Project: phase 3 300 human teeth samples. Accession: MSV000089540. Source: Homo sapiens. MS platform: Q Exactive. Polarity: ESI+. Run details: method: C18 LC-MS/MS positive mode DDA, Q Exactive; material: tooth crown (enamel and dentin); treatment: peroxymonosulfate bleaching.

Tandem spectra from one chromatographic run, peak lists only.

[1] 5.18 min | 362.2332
247.1326 4
261.1128 7
275.1281 100
276.1316 30
285.1480 4
317.1752 27
318.1781 10

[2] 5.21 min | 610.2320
193.0862 20
235.1329 22
247.0970 8
261.1494 6
263.1277 16
273.0430 100
274.0465 7
287.0600 4
289.1440 20
315.0900 58
316.0924 5
343.0850 38

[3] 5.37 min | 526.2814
71.0495 5
337.1082 5
350.1523 6
351.1602 4
361.1430 4
379.1540 33
380.1590 4
421.2015 100
422.2050 16

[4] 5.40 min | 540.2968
58.9687 6
210.0857 7
273.1112 12
288.2692 9
379.1537 21
379.9160 7
421.2016 100
422.2066 18

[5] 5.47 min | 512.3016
205.0862 8
220.1456 6
259.1326 11
341.1385 6
383.1856 100
384.1886 41
385.1920 6
425.2324 46
426.2368 24

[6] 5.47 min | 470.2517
205.0858 5
206.0897 5
259.1337 4
260.1374 7
261.1392 6
342.1418 4
343.1450 10
357.1968 5
383.1846 10
384.1889 37
385.1919 100
386.1945 25
426.2351 5
427.2396 29
428.2407 8

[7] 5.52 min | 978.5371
193.0867 5
205.0867 9
220.1462 6
259.1329 10
383.1860 53
384.1888 7
425.2329 100
426.2368 12

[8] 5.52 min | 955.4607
206.0354 4
332.7058 5
373.0987 4
446.1709 51
447.1731 9
489.2253 100
490.2285 13

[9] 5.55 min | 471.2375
123.0805 4
139.0759 8
256.1089 6
263.1292 5
277.1442 8
323.1636 21
325.1432 4
330.1840 8
351.1581 6
353.1359 6
353.1769 5
369.1705 17
379.2254 5
381.2092 6
395.1830 23
396.2300 6
411.1810 31
412.1830 6
423.2167 52
424.2218 7
438.2405 100
439.2462 20

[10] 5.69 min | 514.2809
193.0865 100
194.0899 70
195.0920 10
207.1017 5
208.1053 4
219.1017 18
220.1054 15
235.0968 49
236.1001 47
237.1024 10
247.0967 12
248.1000 11
261.1490 29
262.1523 35
263.1545 7
289.1435 28
290.1473 40
291.1495 8
353.1356 4
354.1408 4
368.1944 5
395.1808 6
396.1882 9

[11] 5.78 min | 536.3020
177.0913 18
257.0812 100
258.0847 7
299.1273 21

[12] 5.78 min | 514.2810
191.0706 30
192.0741 19
193.0867 100
194.0899 66
195.0920 9
219.1014 6
220.1053 5
233.1170 15
234.1212 20
261.1124 6
262.1155 5
263.1282 38
264.1316 45
265.1339 13
